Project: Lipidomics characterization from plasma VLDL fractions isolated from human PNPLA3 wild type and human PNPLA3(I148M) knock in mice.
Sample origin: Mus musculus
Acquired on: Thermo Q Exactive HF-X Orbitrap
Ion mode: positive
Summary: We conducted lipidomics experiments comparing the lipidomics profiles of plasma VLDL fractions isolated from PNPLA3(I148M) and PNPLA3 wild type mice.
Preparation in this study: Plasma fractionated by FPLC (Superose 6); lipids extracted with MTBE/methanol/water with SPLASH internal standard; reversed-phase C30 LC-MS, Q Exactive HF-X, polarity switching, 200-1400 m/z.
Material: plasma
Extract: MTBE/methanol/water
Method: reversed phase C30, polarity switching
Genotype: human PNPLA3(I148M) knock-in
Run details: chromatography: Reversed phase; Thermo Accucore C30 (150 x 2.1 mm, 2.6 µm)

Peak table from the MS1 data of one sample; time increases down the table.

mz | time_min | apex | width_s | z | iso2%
261.171 | 25.38 | 4.0e5 | 7 | - | -
220.935 | 25.38 | 4.0e5 | 7 | - | -
274.151 | 25.38 | 3.9e5 | 10 | - | -
451.204 | 25.38 | 3.8e5 | 5 | - | -
382.183 | 25.38 | 3.7e5 | 5 | - | -
340.173 | 25.38 | 3.7e5 | 4 | - | -
278.198 | 25.38 | 3.6e5 | 9 | - | -
210.135 | 25.38 | 3.5e5 | 8 | - | -
241.129 | 25.38 | 3.4e5 | 25 | - | -
381.224 | 25.38 | 3.4e5 | 5 | - | -
393.199 | 25.38 | 3.4e5 | 7 | - | -
335.182 | 25.38 | 3.4e5 | 12 | - | -
401.226 | 25.38 | 3.4e5 | 5 | - | -
250.130 | 25.38 | 3.3e5 | 8 | - | -
283.151 | 25.38 | 3.3e5 | 12 | - | -
272.944 | 25.38 | 3.3e5 | 8 | - | -
295.957 | 25.38 | 3.2e5 | 10 | - | -
212.114 | 25.38 | 3.2e5 | 4 | - | -
399.211 | 25.38 | 3.2e5 | 6 | - | -
307.176 | 25.38 | 3.1e5 | 6 | - | -
336.178 | 25.38 | 3.0e5 | 8 | - | -
266.124 | 25.38 | 3.0e5 | 8 | - | -
250.166 | 25.38 | 3.0e5 | 14 | - | -
233.176 | 25.38 | 3.0e5 | 12 | - | -
201.171 | 25.38 | 2.8e5 | 24 | - | -
349.210 | 25.38 | 2.7e5 | 7 | - | -
289.239 | 25.38 | 2.7e5 | 13 | - | -
370.183 | 25.38 | 2.7e5 | 4 | - | -
427.205 | 25.38 | 2.7e5 | 4 | - | -
276.145 | 25.38 | 2.6e5 | 7 | - | -
327.214 | 25.38 | 2.6e5 | 23 | - | -
369.225 | 25.38 | 2.4e5 | 7 | - | -
387.323 | 25.38 | 2.4e5 | 10 | - | -
401.302 | 25.38 | 2.3e5 | 21 | - | -
383.215 | 25.38 | 2.3e5 | 8 | - | -
217.166 | 25.38 | 2.3e5 | 27 | - | -
363.214 | 25.38 | 2.3e5 | 10 | - | -
321.192 | 25.38 | 2.2e5 | 5 | - | -
265.132 | 25.38 | 2.1e5 | 7 | - | -
296.208 | 25.38 | 2.1e5 | 19 | - | -
294.192 | 25.38 | 2.0e5 | 11 | - | -
365.155 | 25.38 | 2.0e5 | 9 | - | -
347.194 | 25.38 | 2.0e5 | 10 | - | -
379.245 | 25.38 | 1.9e5 | 13 | - | -
387.250 | 25.38 | 1.9e5 | 9 | - | -
262.166 | 25.38 | 1.9e5 | 11 | - | -
229.166 | 25.39 | 4.9e5 | 41 | - | -
443.237 | 25.39 | 4.8e5 | 5 | - | -
329.157 | 25.39 | 4.6e5 | 6 | - | -
367.245 | 25.39 | 4.5e5 | 12 | - | -
425.226 | 25.39 | 4.4e5 | 7 | - | -
439.205 | 25.39 | 4.4e5 | 5 | - | -
247.155 | 25.39 | 4.3e5 | 6 | - | -
303.157 | 25.39 | 4.2e5 | 7 | - | -
228.146 | 25.39 | 4.0e5 | 25 | - | -
365.193 | 25.39 | 4.0e5 | 9 | - | -
266.161 | 25.39 | 4.0e5 | 6 | - | -
467.236 | 25.39 | 3.9e5 | 6 | - | -
354.188 | 25.39 | 3.9e5 | 7 | - | -
412.319 | 25.39 | 3.8e5 | 8 | - | -
230.187 | 25.39 | 3.7e5 | 10 | - | -
384.199 | 25.39 | 3.7e5 | 6 | - | -
365.230 | 25.39 | 3.6e5 | 9 | - | -
439.241 | 25.39 | 3.5e5 | 6 | - | -
277.202 | 25.39 | 3.4e5 | 12 | - | -
263.149 | 25.39 | 3.4e5 | 30 | - | -
321.240 | 25.39 | 3.2e5 | 13 | - | -
381.236 | 25.39 | 3.2e5 | 6 | - | -
338.193 | 25.39 | 3.1e5 | 10 | - | -
282.192 | 25.39 | 3.0e5 | 12 | - | -
247.192 | 25.39 | 2.9e5 | 8 | - | -
348.178 | 25.39 | 2.9e5 | 6 | - | -
322.198 | 25.39 | 2.7e5 | 10 | - | -
365.266 | 25.39 | 2.6e5 | 11 | - | -
238.130 | 25.39 | 2.5e5 | 12 | - | -
377.205 | 25.39 | 2.4e5 | 8 | - | -
407.215 | 25.39 | 2.4e5 | 9 | - | -
423.209 | 25.39 | 2.3e5 | 5 | - | -
437.226 | 25.39 | 2.1e5 | 4 | - | -
214.191 | 25.39 | 2.1e5 | 7 | - | -
272.135 | 25.39 | 2.0e5 | 6 | - | -
275.223 | 25.39 | 1.8e5 | 7 | - | -
275.187 | 25.39 | 1.6e5 | 17 | - | -
276.182 | 25.39 | 1.6e5 | 23 | - | -
356.203 | 25.40 | 4.5e5 | 7 | - | -
291.156 | 25.40 | 4.4e5 | 12 | - | -
345.240 | 25.40 | 4.2e5 | 10 | - | -
264.182 | 25.40 | 3.8e5 | 12 | - | -
295.151 | 25.40 | 3.7e5 | 13 | - | -
368.204 | 25.40 | 3.7e5 | 8 | - | -
263.162 | 25.40 | 3.6e5 | 9 | - | -
266.197 | 25.40 | 3.6e5 | 18 | - | -
305.172 | 25.40 | 3.6e5 | 13 | - | -
411.210 | 25.40 | 3.4e5 | 8 | - | -
350.193 | 25.40 | 3.2e5 | 7 | - | -
308.183 | 25.40 | 3.1e5 | 11 | - | -
319.188 | 25.40 | 3.1e5 | 13 | - | -
233.140 | 25.40 | 3.1e5 | 11 | - | -
232.121 | 25.40 | 3.0e5 | 7 | - | -
317.194 | 25.40 | 2.8e5 | 13 | - | -
392.994 | 25.40 | 2.8e5 | 9 | - | -
366.188 | 25.40 | 2.7e5 | 9 | - | -
362.193 | 25.40 | 2.6e5 | 5 | - | -
459.231 | 25.40 | 2.6e5 | 4 | - | -
366.225 | 25.40 | 2.6e5 | 5 | - | -
294.155 | 25.40 | 2.2e5 | 13 | - | -
310.198 | 25.40 | 2.1e5 | 9 | - | -
224.114 | 25.40 | 2.0e5 | 19 | - | -
291.193 | 25.42 | 3.5e5 | 13 | - | -
236.151 | 25.42 | 3.2e5 | 11 | - | -
237.207 | 25.42 | 2.7e5 | 14 | - | -
349.198 | 25.42 | 2.7e5 | 13 | - | -
317.208 | 25.42 | 2.5e5 | 11 | - | -
271.213 | 25.42 | 2.0e5 | 9 | - | -
351.250 | 25.43 | 4.2e5 | 14 | - | -
307.224 | 25.43 | 4.0e5 | 11 | - | -
242.172 | 25.43 | 3.5e5 | 9 | - | -
309.240 | 25.43 | 3.3e5 | 13 | - | -
273.086 | 25.43 | 3.3e5 | 8 | - | -
251.162 | 25.43 | 3.0e5 | 16 | - | -
325.235 | 25.43 | 3.0e5 | 24 | - | -
324.178 | 25.43 | 2.9e5 | 14 | - | -
341.230 | 25.43 | 2.7e5 | 21 | - | -
277.177 | 25.43 | 2.4e5 | 15 | - | -
254.198 | 25.43 | 2.2e5 | 20 | - | -
242.198 | 25.45 | 4.7e5 | 8 | - | -
279.193 | 25.45 | 4.3e5 | 28 | - | -
347.255 | 25.45 | 4.0e5 | 15 | - | -
301.223 | 25.45 | 3.9e5 | 13 | - | -
311.219 | 25.45 | 3.8e5 | 23 | - | -
331.224 | 25.45 | 3.5e5 | 18 | - | -
240.182 | 25.45 | 3.4e5 | 26 | - | -
403.318 | 25.45 | 3.3e5 | 13 | - | -
289.116 | 25.45 | 2.7e5 | 24 | - | -
291.218 | 25.45 | 2.6e5 | 25 | - | -
216.146 | 25.45 | 2.5e5 | 29 | - | -
257.197 | 25.45 | 2.4e5 | 17 | - | -
299.208 | 25.45 | 1.9e5 | 9 | - | -
333.215 | 25.45 | 1.6e5 | 10 | - | -
276.157 | 25.45 | 1.6e5 | 16 | - | -
315.239 | 25.45 | 1.6e5 | 5 | - | -
339.250 | 25.46 | 2.7e5 | 24 | - | -
289.202 | 25.46 | 1.9e5 | 18 | - | -
204.088 | 25.46 | 1.4e5 | 17 | - | -
208.145 | 25.46 | 1.3e5 | 15 | - | -
305.208 | 25.48 | 3.5e5 | 17 | - | -
349.271 | 25.48 | 3.0e5 | 14 | - | -
234.135 | 25.48 | 2.7e5 | 18 | - | -
222.172 | 25.48 | 1.9e5 | 17 | - | -
254.094 | 25.48 | 1.5e5 | 5 | - | -
259.188 | 25.49 | 3.2e5 | 16 | - | -
316.151 | 25.49 | 2.7e5 | 14 | - | -
321.178 | 25.49 | 1.9e5 | 12 | - | -
268.014 | 25.49 | 1.4e5 | 11 | - | -
292.151 | 25.51 | 4.6e5 | 12 | - | -
305.234 | 25.51 | 1.5e5 | 13 | - | -
230.161 | 25.53 | 2.2e5 | 17 | - | -
384.287 | 25.53 | 2.0e5 | 8 | - | -
381.261 | 25.53 | 1.3e5 | 11 | - | -
349.173 | 25.53 | 1.3e5 | 12 | - | -
341.205 | 25.53 | 1.2e5 | 12 | - | -
314.153 | 25.54 | 4.4e5 | 12 | 1 | -
360.158 | 25.54 | 2.8e5 | 10 | - | -
231.182 | 25.54 | 1.5e5 | 12 | - | -
217.141 | 25.54 | 1.1e5 | 12 | - | -
416.214 | 25.54 | 1.1e5 | 9 | - | -
284.208 | 25.55 | 1.2e5 | 5 | - | -
272.183 | 25.55 | 1.2e5 | 15 | - | -
353.204 | 25.55 | 1.1e5 | 17 | - | -
273.192 | 25.57 | 3.3e5 | 23 | - | -
259.177 | 25.57 | 1.4e5 | 16 | - | -
275.161 | 25.58 | 3.7e5 | 26 | - | -
314.193 | 25.58 | 2.1e5 | 14 | - | -
359.215 | 25.58 | 1.7e5 | 14 | - | -
214.166 | 25.58 | 1.5e5 | 20 | - | -
383.251 | 25.58 | 1.5e5 | 12 | - | -
228.165 | 25.58 | 1.2e5 | 17 | - | -
288.178 | 25.60 | 3.9e5 | 17 | - | -
285.203 | 25.60 | 1.8e5 | 24 | - | -
296.183 | 25.61 | 1.4e5 | 25 | - | -
224.012 | 25.63 | 4.3e5 | 4 | - | -
201.008 | 25.63 | 3.7e5 | 6 | - | -
280.097 | 25.63 | 3.1e5 | 6 | - | -
302.193 | 25.63 | 2.4e5 | 16 | - | -
259.070 | 25.63 | 1.4e5 | 15 | - | -
224.918 | 25.64 | 1.1e5 | 13 | - | -
246.175 | 25.66 | 2.9e5 | 14 | - | -
294.167 | 25.66 | 2.4e5 | 19 | - | -
239.161 | 25.66 | 1.3e5 | 44 | - | -
261.167 | 25.66 | 1.3e5 | 13 | - | -
231.157 | 25.66 | 1.3e5 | 16 | - | -
323.058 | 25.66 | 1.0e5 | 21 | - | -
208.156 | 25.66 | 1.0e5 | 19 | - | -
228.190 | 25.67 | 1.8e5 | 16 | - | -
301.198 | 25.67 | 1.6e5 | 24 | - | -
306.167 | 25.67 | 1.5e5 | 11 | - | -
248.162 | 25.67 | 1.4e5 | 15 | - | -
205.075 | 25.67 | 1.3e5 | 18 | - | -
274.166 | 25.67 | 1.3e5 | 14 | - | -
220.935 | 25.67 | 1.2e5 | 48 | - | -
260.183 | 25.69 | 1.4e5 | 16 | - | -
244.086 | 25.69 | 1.1e5 | 19 | - | -
232.140 | 25.69 | 1.1e5 | 17 | - | -
242.161 | 25.71 | 3.2e5 | 42 | - | -
214.050 | 25.71 | 1.1e5 | 28 | - | -
248.151 | 25.72 | 3.2e5 | 20 | - | -
224.012 | 25.74 | 3.8e5 | 4 | - | -
256.087 | 25.74 | 3.4e5 | 4 | - | -
223.989 | 25.74 | 2.0e5 | 8 | - | -
296.971 | 25.75 | 2.4e5 | 26 | - | -
228.074 | 25.75 | 2.0e5 | 28 | - | -
291.177 | 25.75 | 1.1e5 | 35 | - | -
227.091 | 25.77 | 3.8e5 | 20 | - | -
399.245 | 25.77 | 1.5e5 | 17 | - | -
250.104 | 25.77 | 1.1e5 | 17 | - | -
212.114 | 25.77 | 1.1e5 | 24 | - | -
245.054 | 25.78 | 4.6e5 | 29 | - | -
351.129 | 25.78 | 2.5e5 | 24 | - | -
247.050 | 25.78 | 2.0e5 | 35 | - | -
353.124 | 25.78 | 1.2e5 | 22 | - | -
245.081 | 25.78 | 1.0e5 | 24 | - | -
248.106 | 25.80 | 2.5e5 | 19 | - | -
294.111 | 25.80 | 2.2e5 | 20 | - | -
316.002 | 25.80 | 2.0e5 | 27 | - | -
225.055 | 25.80 | 1.0e5 | 30 | - | -
256.087 | 25.81 | 2.9e5 | 6 | - | -
209.043 | 25.83 | 1.4e5 | 34 | - | -
218.072 | 25.84 | 2.9e5 | 21 | - | -
220.070 | 25.86 | 1.2e5 | 19 | - | -
323.932 | 25.89 | 1.4e5 | 35 | - | -
226.050 | 25.89 | 1.2e5 | 35 | - | -
225.066 | 26.01 | 2.8e5 | 35 | - | -
417.176 | 26.64 | 1.3e5 | 67 | - | -
